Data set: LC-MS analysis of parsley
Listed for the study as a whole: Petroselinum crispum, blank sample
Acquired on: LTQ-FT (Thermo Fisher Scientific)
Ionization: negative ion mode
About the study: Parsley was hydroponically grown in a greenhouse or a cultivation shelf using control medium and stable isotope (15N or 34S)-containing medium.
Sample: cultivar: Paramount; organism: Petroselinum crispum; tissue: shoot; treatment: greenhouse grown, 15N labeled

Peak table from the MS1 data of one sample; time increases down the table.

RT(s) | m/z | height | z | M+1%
660 | 528.680 | 2.0e4 | - | -
660 | 742.510 | 1.8e4 | - | -
660 | 492.723 | 1.7e4 | - | -
660 | 440.761 | 1.7e4 | - | -
660 | 180.921 | 1.6e4 | - | -
663 | 264.883 | 4.9e4 | - | -
663 | 562.677 | 4.4e4 | - | -
663 | 902.480 | 4.1e4 | - | -
663 | 988.440 | 3.8e4 | - | -
663 | 348.844 | 2.9e4 | - | -
665 | 812.563 | 8.0e4 | - | -
665 | 898.521 | 5.4e4 | - | -
665 | 980.485 | 5.0e4 | 1 | 39
665 | 1066.445 | 3.2e4 | - | -
665 | 681.664 | 3.1e4 | - | -
665 | 984.481 | 2.4e4 | - | -
665 | 768.602 | 2.3e4 | - | -
665 | 816.557 | 1.6e4 | - | -
665 | 727.621 | 1.6e4 | - | -
665 | 432.806 | 1.6e4 | - | -
667 | 890.567 | 8.9e4 | - | -
667 | 640.682 | 7.5e4 | - | -
667 | 892.565 | 7.0e4 | - | -
667 | 556.721 | 5.3e4 | - | -
667 | 1226.411 | 2.7e4 | 1 | 29
667 | 538.749 | 2.0e4 | - | -
667 | 1146.453 | 2.0e4 | - | -
667 | 706.671 | 2.0e4 | - | -
667 | 810.603 | 1.7e4 | - | -
667 | 880.603 | 1.7e4 | - | -
667 | 720.666 | 1.6e4 | 1 | 65
670 | 1036.560 | 3.1e4 | - | -
670 | 526.208 | 3.0e4 | - | -
670 | 584.943 | 2.8e4 | - | -
670 | 480.453 | 2.6e4 | - | -
670 | 690.642 | 2.3e4 | - | -
670 | 1312.375 | 2.2e4 | - | -
670 | 931.571 | 2.2e4 | - | -
670 | 874.594 | 1.9e4 | - | -
670 | 971.552 | 1.7e4 | - | -
670 | 850.021 | 1.7e4 | - | -
671 | 333.059 | 5.6e4 | - | -
671 | 604.998 | 4.3e4 | - | -
671 | 688.959 | 4.0e4 | - | -
671 | 668.905 | 2.8e4 | - | -
671 | 752.865 | 2.6e4 | - | -
671 | 448.831 | 2.5e4 | - | -
671 | 970.665 | 2.5e4 | - | -
671 | 678.829 | 1.8e4 | - | -
671 | 772.920 | 1.7e4 | - | -
671 | 836.826 | 1.6e4 | - | -
674 | 700.714 | 5.3e4 | - | -
674 | 1136.495 | 5.3e4 | 1 | 44
674 | 616.754 | 4.9e4 | - | -
674 | 804.645 | 4.2e4 | - | -
674 | 972.569 | 4.2e4 | - | -
674 | 888.606 | 4.1e4 | - | -
674 | 784.675 | 4.1e4 | - | -
674 | 532.793 | 3.9e4 | - | -
674 | 510.907 | 3.3e4 | - | -
674 | 842.630 | 3.3e4 | - | -
674 | 870.635 | 3.1e4 | - | -
674 | 954.597 | 3.1e4 | - | -
674 | 800.745 | 3.1e4 | - | -
674 | 594.868 | 3.0e4 | - | -
674 | 884.707 | 2.8e4 | - | -
674 | 968.669 | 2.7e4 | - | -
674 | 1306.417 | 2.7e4 | - | -
674 | 786.674 | 2.6e4 | - | -
674 | 259.023 | 2.3e4 | - | -
674 | 716.784 | 2.2e4 | - | -
674 | 618.752 | 2.2e4 | - | -
674 | 1052.629 | 2.2e4 | - | -
674 | 919.604 | 2.1e4 | - | -
674 | 886.704 | 2.0e4 | - | -
674 | 708.702 | 1.9e4 | - | -
674 | 1224.457 | 1.8e4 | - | -
674 | 632.823 | 1.7e4 | - | -
674 | 1136.591 | 1.7e4 | - | -
674 | 834.643 | 1.6e4 | - | -
674 | 1054.628 | 1.6e4 | - | -
674 | 877.623 | 1.6e4 | 1 | 86
674 | 1038.557 | 1.6e4 | - | -
674 | 751.681 | 1.6e4 | - | -
676 | 759.668 | 7.1e4 | 1 | 48
676 | 1138.493 | 6.7e4 | 1 | 22
676 | 843.629 | 6.2e4 | 1 | 56
676 | 674.708 | 5.2e4 | - | -
676 | 675.707 | 4.9e4 | 1 | 43
676 | 952.599 | 4.6e4 | - | -
676 | 720.683 | 4.5e4 | - | -
676 | 927.591 | 4.4e4 | 1 | 60
676 | 758.668 | 4.3e4 | - | -
676 | 868.637 | 4.1e4 | - | -
676 | 1011.553 | 3.8e4 | 1 | 90
676 | 1220.456 | 3.5e4 | 1 | 47
676 | 1056.533 | 2.9e4 | - | -
676 | 549.770 | 2.4e4 | - | -
676 | 926.591 | 2.4e4 | - | -
676 | 835.642 | 2.3e4 | 1 | 56
